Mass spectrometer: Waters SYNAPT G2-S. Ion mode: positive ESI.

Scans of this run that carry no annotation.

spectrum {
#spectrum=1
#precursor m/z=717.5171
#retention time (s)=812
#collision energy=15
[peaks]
- 95.084 = 46
- 123.116 = 60
- 351.211 = 48
- 421.293 = 75
- 448.313 = 48
- 575.501 = 46
- 589.489 = 59
- 670.226 = 45
- 673.692 = 50
- 683.024 = 65
- 686.380 = 54
- 687.350 = 58
- 717.511 = 1000
- 717.528 = 581
}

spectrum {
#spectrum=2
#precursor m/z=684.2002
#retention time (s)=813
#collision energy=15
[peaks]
- 207.031 = 248
- 221.084 = 298
- 266.998 = 299
- 281.050 = 210
- 341.017 = 1000
- 342.017 = 406
- 343.012 = 182
- 355.067 = 422
- 356.065 = 176
- 400.983 = 233
- 429.085 = 637
- 430.091 = 133
- 431.087 = 182
- 684.199 = 231
}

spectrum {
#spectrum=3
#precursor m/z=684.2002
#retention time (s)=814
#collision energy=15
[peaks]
- 73.047 = 108
- 207.028 = 171
- 207.033 = 307
- 221.085 = 272
- 266.999 = 152
- 281.053 = 127
- 341.016 = 1000
- 342.019 = 215
- 355.067 = 475
- 356.068 = 177
- 429.085 = 526
- 430.087 = 300
- 431.083 = 217
- 684.197 = 231
}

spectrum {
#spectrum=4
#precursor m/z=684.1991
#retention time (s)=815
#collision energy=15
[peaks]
- 147.065 = 262
- 207.032 = 230
- 221.084 = 333
- 266.999 = 177
- 281.050 = 301
- 324.985 = 227
- 341.017 = 1000
- 342.015 = 252
- 355.068 = 277
- 356.069 = 157
- 429.086 = 595
- 430.084 = 213
- 431.083 = 164
- 684.204 = 198
}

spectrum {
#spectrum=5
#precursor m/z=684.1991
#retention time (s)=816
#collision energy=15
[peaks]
- 73.047 = 300
- 147.066 = 224
- 207.032 = 389
- 221.084 = 413
- 266.999 = 419
- 281.050 = 380
- 325.988 = 179
- 341.016 = 1000
- 342.020 = 231
- 343.012 = 281
- 355.070 = 497
- 429.087 = 777
- 431.083 = 168
- 684.202 = 335
}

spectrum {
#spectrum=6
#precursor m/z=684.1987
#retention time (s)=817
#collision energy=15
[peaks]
- 147.065 = 351
- 207.028 = 227
- 221.084 = 474
- 267.000 = 249
- 324.984 = 203
- 341.015 = 1000
- 342.017 = 306
- 343.014 = 316
- 355.067 = 497
- 356.072 = 195
- 400.979 = 232
- 429.087 = 741
- 430.090 = 273
- 684.203 = 196
}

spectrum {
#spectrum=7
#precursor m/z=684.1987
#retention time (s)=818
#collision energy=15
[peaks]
- 147.065 = 156
- 207.031 = 179
- 221.083 = 347
- 266.995 = 222
- 267.002 = 113
- 281.051 = 113
- 324.985 = 100
- 341.017 = 1000
- 342.017 = 287
- 343.014 = 152
- 355.065 = 149
- 355.072 = 112
- 429.084 = 406
- 684.195 = 235
}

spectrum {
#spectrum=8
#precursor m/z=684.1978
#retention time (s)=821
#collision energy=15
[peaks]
- 147.065 = 211
- 207.032 = 711
- 221.084 = 732
- 266.998 = 212
- 281.049 = 455
- 282.050 = 202
- 324.984 = 281
- 341.016 = 1000
- 342.016 = 767
- 355.070 = 333
- 429.087 = 822
- 430.084 = 220
- 431.088 = 193
- 684.202 = 207
}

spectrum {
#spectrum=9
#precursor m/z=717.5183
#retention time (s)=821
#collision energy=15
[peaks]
- 252.085 = 67
- 349.199 = 81
- 421.295 = 95
- 422.289 = 64
- 423.303 = 86
- 447.310 = 125
- 473.688 = 72
- 493.238 = 75
- 575.501 = 65
- 631.808 = 64
- 648.263 = 78
- 697.734 = 91
- 717.511 = 1000
- 717.526 = 867
}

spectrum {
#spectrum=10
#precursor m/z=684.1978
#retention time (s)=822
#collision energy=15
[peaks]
- 147.066 = 234
- 207.031 = 388
- 221.083 = 465
- 266.998 = 315
- 267.998 = 138
- 281.048 = 232
- 324.983 = 135
- 341.016 = 1000
- 342.017 = 497
- 355.067 = 419
- 356.068 = 128
- 429.088 = 511
- 430.086 = 323
- 684.197 = 179
}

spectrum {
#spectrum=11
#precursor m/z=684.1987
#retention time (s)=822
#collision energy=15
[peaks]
- 73.046 = 176
- 147.067 = 248
- 207.033 = 379
- 221.083 = 355
- 266.998 = 254
- 281.049 = 143
- 324.984 = 135
- 341.016 = 1000
- 342.016 = 249
- 343.017 = 143
- 355.068 = 492
- 429.087 = 429
- 430.090 = 252
- 431.085 = 154
}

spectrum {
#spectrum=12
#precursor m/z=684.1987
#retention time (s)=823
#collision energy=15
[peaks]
- 147.065 = 315
- 207.030 = 432
- 221.084 = 447
- 266.998 = 287
- 281.050 = 258
- 341.016 = 1000
- 342.016 = 306
- 343.014 = 184
- 355.066 = 292
- 400.983 = 176
- 429.086 = 437
- 430.089 = 274
- 431.086 = 172
- 684.197 = 406
}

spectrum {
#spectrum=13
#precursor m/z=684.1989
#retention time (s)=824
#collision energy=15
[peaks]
- 73.047 = 159
- 207.031 = 252
- 221.082 = 296
- 266.996 = 394
- 281.050 = 193
- 341.016 = 1000
- 342.018 = 201
- 343.013 = 169
- 355.068 = 306
- 400.985 = 171
- 429.087 = 579
- 430.086 = 351
- 431.084 = 168
- 684.203 = 238
}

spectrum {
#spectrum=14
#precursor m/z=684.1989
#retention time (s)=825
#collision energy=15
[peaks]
- 147.066 = 267
- 207.031 = 391
- 221.084 = 309
- 266.997 = 293
- 281.050 = 207
- 324.987 = 164
- 341.017 = 1000
- 342.013 = 210
- 355.062 = 148
- 355.069 = 423
- 400.985 = 155
- 429.086 = 633
- 430.087 = 206
- 684.195 = 223
}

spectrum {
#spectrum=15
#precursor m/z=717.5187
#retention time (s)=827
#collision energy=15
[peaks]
- 84.045 = 32
- 187.099 = 48
- 290.286 = 29
- 313.273 = 30
- 323.090 = 34
- 329.167 = 30
- 337.268 = 47
- 350.213 = 107
- 421.295 = 59
- 479.879 = 30
- 582.681 = 34
- 630.385 = 31
- 635.973 = 32
- 717.521 = 1000
}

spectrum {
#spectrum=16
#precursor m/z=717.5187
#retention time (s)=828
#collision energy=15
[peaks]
- 137.135 = 25
- 143.083 = 29
- 349.200 = 37
- 351.216 = 37
- 406.193 = 28
- 421.298 = 38
- 423.304 = 24
- 427.774 = 32
- 432.724 = 30
- 577.514 = 40
- 601.503 = 31
- 601.519 = 36
- 701.731 = 28
- 717.522 = 1000
}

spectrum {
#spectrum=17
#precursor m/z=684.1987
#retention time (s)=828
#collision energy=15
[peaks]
- 73.048 = 156
- 147.066 = 211
- 207.030 = 302
- 221.087 = 171
- 266.998 = 310
- 281.050 = 221
- 324.985 = 148
- 341.016 = 1000
- 342.015 = 374
- 343.013 = 166
- 355.068 = 305
- 429.086 = 479
- 430.090 = 265
- 684.201 = 333
}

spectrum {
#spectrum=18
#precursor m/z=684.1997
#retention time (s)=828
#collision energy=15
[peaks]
- 147.065 = 247
- 207.031 = 501
- 221.082 = 636
- 266.999 = 247
- 281.049 = 250
- 324.985 = 226
- 341.017 = 1000
- 342.017 = 534
- 343.012 = 259
- 355.070 = 439
- 356.068 = 226
- 429.086 = 737
- 430.088 = 312
- 684.193 = 252
}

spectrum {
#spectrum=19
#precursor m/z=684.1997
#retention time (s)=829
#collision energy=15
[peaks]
- 147.065 = 141
- 207.034 = 152
- 221.084 = 282
- 266.997 = 198
- 281.049 = 197
- 324.984 = 118
- 341.015 = 1000
- 342.017 = 228
- 355.067 = 264
- 400.987 = 142
- 429.087 = 494
- 430.085 = 222
- 431.087 = 257
- 684.199 = 171
}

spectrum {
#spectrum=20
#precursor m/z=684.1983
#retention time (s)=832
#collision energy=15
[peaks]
- 207.031 = 415
- 221.084 = 431
- 266.998 = 264
- 281.046 = 177
- 281.053 = 128
- 324.988 = 144
- 341.015 = 1000
- 342.012 = 170
- 342.019 = 127
- 355.067 = 339
- 400.981 = 152
- 429.087 = 579
- 430.088 = 183
- 684.192 = 223
}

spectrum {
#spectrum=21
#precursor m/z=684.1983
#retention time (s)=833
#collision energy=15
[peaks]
- 147.064 = 198
- 207.033 = 200
- 221.083 = 362
- 281.053 = 146
- 341.014 = 1000
- 342.014 = 237
- 343.014 = 192
- 355.066 = 445
- 356.066 = 207
- 400.983 = 121
- 429.084 = 607
- 430.085 = 256
- 431.087 = 125
- 684.195 = 265
}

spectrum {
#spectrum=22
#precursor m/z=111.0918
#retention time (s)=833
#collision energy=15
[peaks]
- 69.928 = 1000
}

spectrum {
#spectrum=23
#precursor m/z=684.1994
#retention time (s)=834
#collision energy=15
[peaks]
- 147.065 = 178
- 207.031 = 337
- 221.084 = 331
- 266.999 = 135
- 281.050 = 145
- 341.016 = 1000
- 342.017 = 254
- 343.017 = 92
- 355.067 = 332
- 400.981 = 106
- 429.086 = 446
- 430.086 = 161
- 431.084 = 111
- 684.197 = 222
}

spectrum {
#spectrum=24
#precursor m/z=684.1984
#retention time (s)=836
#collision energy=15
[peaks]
- 73.047 = 324
- 147.064 = 318
- 207.030 = 362
- 221.085 = 519
- 267.000 = 395
- 281.050 = 421
- 324.986 = 384
- 341.017 = 889
- 355.069 = 589
- 356.069 = 313
- 400.981 = 367
- 429.085 = 1000
- 430.087 = 499
- 684.197 = 558
}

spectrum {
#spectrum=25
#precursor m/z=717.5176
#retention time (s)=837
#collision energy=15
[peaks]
- 177.094 = 34
- 334.199 = 22
- 351.332 = 32
- 408.021 = 22
- 423.306 = 32
- 447.309 = 53
- 463.338 = 26
- 475.150 = 35
- 479.371 = 24
- 546.337 = 25
- 632.700 = 22
- 666.085 = 26
- 684.303 = 23
- 717.520 = 1000
}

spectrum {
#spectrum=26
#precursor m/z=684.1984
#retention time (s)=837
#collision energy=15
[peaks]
- 147.065 = 232
- 207.031 = 470
- 221.083 = 612
- 266.997 = 248
- 281.050 = 295
- 324.984 = 168
- 341.016 = 1000
- 342.018 = 307
- 343.015 = 186
- 355.068 = 416
- 400.983 = 173
- 429.088 = 637
- 430.084 = 257
- 684.203 = 270
}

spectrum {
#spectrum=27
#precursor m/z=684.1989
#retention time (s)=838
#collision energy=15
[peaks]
- 73.047 = 297
- 207.031 = 320
- 221.083 = 641
- 222.085 = 127
- 266.998 = 194
- 281.048 = 189
- 324.987 = 148
- 341.017 = 1000
- 342.016 = 322
- 343.013 = 190
- 355.070 = 428
- 429.086 = 528
- 430.085 = 328
- 684.198 = 326
}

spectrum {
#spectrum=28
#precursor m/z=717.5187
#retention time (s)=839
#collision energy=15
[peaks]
- 116.078 = 38
- 246.230 = 32
- 331.195 = 33
- 337.267 = 31
- 349.192 = 67
- 350.206 = 29
- 353.866 = 29
- 385.336 = 26
- 421.292 = 39
- 447.314 = 26
- 601.521 = 44
- 656.583 = 27
- 668.467 = 26
- 717.516 = 1000
}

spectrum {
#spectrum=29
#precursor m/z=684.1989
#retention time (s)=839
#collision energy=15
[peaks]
- 147.065 = 266
- 207.030 = 401
- 221.083 = 405
- 267.000 = 256
- 281.049 = 254
- 324.983 = 171
- 341.016 = 1000
- 342.016 = 416
- 343.016 = 188
- 355.070 = 398
- 356.071 = 161
- 429.084 = 608
- 430.088 = 341
- 684.199 = 344
}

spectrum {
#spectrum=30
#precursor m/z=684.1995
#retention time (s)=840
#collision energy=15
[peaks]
- 147.066 = 211
- 207.032 = 489
- 221.083 = 491
- 266.999 = 305
- 281.049 = 195
- 324.983 = 143
- 341.017 = 1000
- 342.017 = 361
- 343.011 = 158
- 355.067 = 384
- 429.086 = 463
- 430.084 = 295
- 431.086 = 267
- 684.197 = 306
}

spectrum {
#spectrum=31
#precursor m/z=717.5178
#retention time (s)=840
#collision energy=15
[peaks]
- 225.115 = 29
- 331.186 = 29
- 349.194 = 46
- 423.311 = 27
- 447.907 = 31
- 537.486 = 31
- 547.079 = 29
- 577.510 = 27
- 600.507 = 26
- 601.519 = 42
- 604.296 = 47
- 656.838 = 36
- 668.394 = 28
- 717.522 = 1000
}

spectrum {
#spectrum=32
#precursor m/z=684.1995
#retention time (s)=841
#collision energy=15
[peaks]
- 73.046 = 106
- 147.066 = 128
- 207.032 = 211
- 221.083 = 348
- 266.998 = 271
- 281.049 = 213
- 341.016 = 1000
- 342.015 = 211
- 343.017 = 111
- 355.067 = 177
- 356.066 = 149
- 429.085 = 452
- 430.089 = 116
- 684.200 = 221
}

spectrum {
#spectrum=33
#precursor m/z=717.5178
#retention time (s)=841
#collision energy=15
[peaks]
- 107.088 = 32
- 125.095 = 33
- 245.229 = 37
- 349.198 = 80
- 350.206 = 25
- 353.226 = 30
- 425.088 = 26
- 443.659 = 31
- 447.311 = 27
- 459.359 = 34
- 513.597 = 27
- 575.508 = 45
- 681.804 = 37
- 717.514 = 1000
}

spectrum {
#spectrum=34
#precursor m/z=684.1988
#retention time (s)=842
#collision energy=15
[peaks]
- 147.064 = 149
- 207.034 = 161
- 221.084 = 305
- 266.998 = 237
- 281.050 = 234
- 341.016 = 1000
- 342.016 = 265
- 343.010 = 125
- 343.019 = 139
- 355.068 = 300
- 356.068 = 117
- 429.086 = 507
- 430.089 = 187
- 684.201 = 215
}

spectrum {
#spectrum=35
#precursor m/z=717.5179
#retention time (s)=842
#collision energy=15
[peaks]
- 65.039 = 23
- 121.101 = 20
- 138.025 = 23
- 179.140 = 33
- 423.309 = 43
- 447.307 = 29
- 463.291 = 20
- 463.338 = 21
- 541.788 = 20
- 575.503 = 23
- 591.302 = 31
- 601.510 = 36
- 601.520 = 22
- 717.517 = 1000
}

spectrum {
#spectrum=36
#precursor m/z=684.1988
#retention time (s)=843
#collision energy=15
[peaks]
- 73.047 = 159
- 147.065 = 240
- 207.032 = 411
- 221.084 = 353
- 266.998 = 318
- 281.049 = 258
- 341.015 = 1000
- 342.015 = 204
- 343.013 = 203
- 355.067 = 226
- 356.069 = 163
- 429.085 = 601
- 430.089 = 331
- 684.195 = 190
}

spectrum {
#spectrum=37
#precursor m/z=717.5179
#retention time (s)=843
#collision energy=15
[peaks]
- 152.077 = 37
- 179.000 = 30
- 349.197 = 65
- 351.209 = 40
- 352.214 = 39
- 364.283 = 30
- 423.308 = 58
- 447.308 = 26
- 483.428 = 28
- 545.506 = 33
- 551.253 = 29
- 571.557 = 26
- 601.508 = 43
- 717.517 = 1000
}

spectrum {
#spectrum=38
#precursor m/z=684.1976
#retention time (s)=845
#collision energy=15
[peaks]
- 147.065 = 248
- 207.032 = 433
- 221.084 = 349
- 266.996 = 192
- 281.050 = 321
- 341.016 = 1000
- 342.015 = 283
- 343.015 = 176
- 355.068 = 517
- 400.982 = 160
- 429.086 = 683
- 430.089 = 331
- 431.083 = 268
- 684.197 = 210
}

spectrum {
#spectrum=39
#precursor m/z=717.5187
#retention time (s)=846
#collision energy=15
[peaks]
- 93.069 = 15
- 281.995 = 20
- 314.148 = 16
- 349.193 = 17
- 351.210 = 26
- 409.046 = 25
- 447.271 = 17
- 543.109 = 18
- 601.508 = 21
- 601.520 = 25
- 608.271 = 16
- 642.959 = 14
- 700.177 = 14
- 717.516 = 1000
}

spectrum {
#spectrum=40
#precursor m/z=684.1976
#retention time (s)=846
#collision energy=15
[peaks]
- 73.046 = 270
- 147.066 = 173
- 207.031 = 303
- 221.083 = 318
- 266.998 = 257
- 281.050 = 205
- 341.016 = 1000
- 342.016 = 331
- 355.067 = 227
- 400.982 = 151
- 429.086 = 431
- 430.086 = 172
- 431.084 = 190
- 684.201 = 370
}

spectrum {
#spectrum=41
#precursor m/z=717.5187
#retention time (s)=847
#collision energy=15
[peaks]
- 115.074 = 19
- 263.244 = 20
- 339.284 = 21
- 349.194 = 26
- 350.198 = 19
- 351.205 = 47
- 423.307 = 55
- 534.249 = 23
- 575.504 = 34
- 577.514 = 22
- 600.500 = 20
- 601.522 = 21
- 711.276 = 23
- 717.518 = 1000
}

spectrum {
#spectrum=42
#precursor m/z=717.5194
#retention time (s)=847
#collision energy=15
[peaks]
- 147.081 = 25
- 210.139 = 31
- 263.202 = 28
- 349.195 = 42
- 422.292 = 28
- 422.976 = 23
- 428.256 = 26
- 541.137 = 23
- 559.547 = 23
- 599.305 = 34
- 601.508 = 38
- 602.522 = 23
- 711.921 = 48
- 717.520 = 1000
}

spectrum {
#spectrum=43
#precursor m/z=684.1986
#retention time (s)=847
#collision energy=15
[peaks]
- 147.066 = 204
- 207.031 = 317
- 221.082 = 314
- 266.998 = 279
- 281.050 = 183
- 341.016 = 1000
- 342.017 = 223
- 343.013 = 296
- 355.067 = 292
- 400.984 = 146
- 429.086 = 341
- 430.087 = 124
- 431.085 = 201
- 684.200 = 332
}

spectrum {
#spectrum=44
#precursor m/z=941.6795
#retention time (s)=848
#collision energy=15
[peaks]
- 79.053 = 25
- 171.099 = 19
- 351.209 = 19
- 365.191 = 21
- 464.240 = 27
- 577.504 = 25
- 611.431 = 21
- 615.496 = 36
- 626.483 = 19
- 685.465 = 30
- 804.592 = 34
- 933.393 = 21
- 939.672 = 27
- 941.678 = 1000
}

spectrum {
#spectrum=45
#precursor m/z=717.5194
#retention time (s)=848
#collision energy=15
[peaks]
- 196.104 = 18
- 280.269 = 21
- 331.192 = 26
- 349.199 = 32
- 351.211 = 28
- 422.288 = 19
- 423.317 = 38
- 547.856 = 40
- 575.498 = 20
- 576.510 = 22
- 615.347 = 20
- 660.501 = 21
- 679.875 = 23
- 717.518 = 1000
}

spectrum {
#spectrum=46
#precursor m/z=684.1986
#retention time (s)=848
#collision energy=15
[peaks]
- 147.065 = 208
- 207.031 = 360
- 221.083 = 327
- 266.996 = 144
- 281.051 = 261
- 341.016 = 1000
- 342.017 = 262
- 343.013 = 236
- 355.069 = 433
- 400.980 = 216
- 429.088 = 479
- 430.094 = 116
- 431.083 = 115
- 684.200 = 298
}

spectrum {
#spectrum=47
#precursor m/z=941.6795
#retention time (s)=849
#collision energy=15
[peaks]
- 203.067 = 41
- 305.207 = 44
- 367.212 = 38
- 401.331 = 65
- 509.851 = 62
- 553.970 = 62
- 670.488 = 45
- 685.469 = 55
- 753.163 = 46
- 766.929 = 47
- 860.363 = 40
- 899.892 = 39
- 941.668 = 1000
- 941.690 = 996
}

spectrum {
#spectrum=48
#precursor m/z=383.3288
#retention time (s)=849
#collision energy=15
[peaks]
- 82.066 = 31
- 86.114 = 36
- 95.085 = 47
- 96.021 = 35
- 104.130 = 30
- 119.085 = 62
- 133.100 = 40
- 183.115 = 34
- 200.155 = 35
- 208.140 = 32
- 211.148 = 39
- 257.187 = 43
- 322.296 = 51
- 383.329 = 1000
}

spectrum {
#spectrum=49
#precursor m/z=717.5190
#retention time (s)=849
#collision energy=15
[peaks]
- 307.137 = 18
- 349.199 = 15
- 421.294 = 43
- 423.300 = 35
- 423.312 = 36
- 457.782 = 29
- 463.342 = 28
- 517.903 = 16
- 552.513 = 15
- 556.221 = 15
- 678.641 = 22
- 689.880 = 18
- 712.418 = 17
- 717.518 = 1000
}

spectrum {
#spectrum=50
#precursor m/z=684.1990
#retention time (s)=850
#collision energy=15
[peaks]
- 147.066 = 189
- 207.031 = 228
- 221.083 = 353
- 266.997 = 229
- 281.049 = 175
- 324.986 = 100
- 341.017 = 1000
- 342.016 = 283
- 355.068 = 356
- 356.070 = 93
- 429.086 = 411
- 430.088 = 317
- 431.083 = 178
- 684.201 = 218
}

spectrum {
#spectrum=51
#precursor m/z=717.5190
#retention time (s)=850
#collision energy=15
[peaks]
- 109.099 = 17
- 220.059 = 18
- 308.982 = 20
- 331.183 = 19
- 337.270 = 25
- 349.170 = 18
- 349.194 = 38
- 423.309 = 34
- 435.204 = 31
- 447.305 = 18
- 547.206 = 29
- 601.504 = 18
- 658.847 = 24
- 717.519 = 1000
}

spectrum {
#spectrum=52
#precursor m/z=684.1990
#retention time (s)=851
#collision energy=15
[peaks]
- 147.065 = 130
- 207.032 = 362
- 221.083 = 392
- 266.995 = 226
- 267.001 = 148
- 281.050 = 241
- 341.016 = 1000
- 342.015 = 269
- 343.015 = 133
- 355.069 = 317
- 356.067 = 147
- 429.087 = 427
- 430.086 = 214
- 684.199 = 246
}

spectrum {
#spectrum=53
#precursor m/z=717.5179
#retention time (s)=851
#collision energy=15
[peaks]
- 60.952 = 60
- 102.059 = 41
- 130.935 = 42
- 150.855 = 43
- 179.001 = 62
- 239.266 = 46
- 250.229 = 59
- 353.232 = 39
- 423.308 = 70
- 521.035 = 43
- 575.498 = 148
- 576.851 = 60
- 708.852 = 51
- 717.516 = 1000
}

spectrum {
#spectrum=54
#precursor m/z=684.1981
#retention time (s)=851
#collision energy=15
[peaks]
- 147.066 = 207
- 207.032 = 345
- 221.083 = 395
- 266.998 = 278
- 268.995 = 109
- 281.051 = 199
- 341.016 = 1000
- 342.016 = 431
- 343.014 = 239
- 355.069 = 416
- 400.982 = 185
- 429.085 = 507
- 430.088 = 334
- 684.203 = 297
}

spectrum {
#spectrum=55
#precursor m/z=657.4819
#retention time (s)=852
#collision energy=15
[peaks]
- 82.065 = 103
- 167.083 = 76
- 215.131 = 103
- 226.949 = 103
- 227.198 = 145
- 255.228 = 108
- 303.224 = 82
- 324.185 = 76
- 420.230 = 78
- 446.178 = 76
- 468.377 = 146
- 491.307 = 129
- 551.501 = 116
- 657.484 = 1000
}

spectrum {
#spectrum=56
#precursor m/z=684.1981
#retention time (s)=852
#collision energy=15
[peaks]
- 147.064 = 151
- 207.029 = 219
- 207.033 = 169
- 221.083 = 319
- 266.997 = 375
- 281.052 = 183
- 341.015 = 1000
- 342.017 = 284
- 343.011 = 206
- 343.019 = 141
- 355.067 = 409
- 429.086 = 665
- 430.086 = 264
- 684.197 = 271
}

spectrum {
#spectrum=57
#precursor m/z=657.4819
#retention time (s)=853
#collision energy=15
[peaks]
- 107.048 = 67
- 189.127 = 72
- 224.938 = 77
- 227.199 = 96
- 264.266 = 140
- 292.296 = 67
- 368.344 = 67
- 383.313 = 185
- 435.813 = 67
- 524.439 = 75
- 570.353 = 115
- 612.643 = 75
- 627.727 = 87
- 657.481 = 1000
}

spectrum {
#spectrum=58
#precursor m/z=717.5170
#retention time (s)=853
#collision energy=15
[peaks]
- 74.916 = 24
- 148.091 = 21
- 209.113 = 19
- 213.204 = 21
- 232.814 = 34
- 272.321 = 23
- 318.218 = 20
- 349.196 = 51
- 350.204 = 19
- 351.213 = 22
- 421.296 = 29
- 423.310 = 24
- 579.681 = 22
- 717.514 = 1000
}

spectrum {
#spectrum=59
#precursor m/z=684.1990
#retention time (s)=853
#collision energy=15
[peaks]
- 147.065 = 276
- 207.031 = 412
- 221.084 = 414
- 281.052 = 253
- 324.985 = 204
- 341.017 = 1000
- 342.018 = 431
- 343.012 = 144
- 355.068 = 324
- 357.065 = 157
- 400.983 = 132
- 429.087 = 637
- 430.089 = 249
- 684.200 = 321
}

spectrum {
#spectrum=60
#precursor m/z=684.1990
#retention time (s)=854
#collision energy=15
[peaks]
- 147.065 = 139
- 207.031 = 237
- 221.083 = 372
- 266.998 = 309
- 281.050 = 162
- 324.983 = 140
- 341.016 = 1000
- 342.016 = 221
- 343.017 = 138
- 355.068 = 338
- 356.069 = 195
- 429.087 = 385
- 430.084 = 199
- 431.082 = 143
}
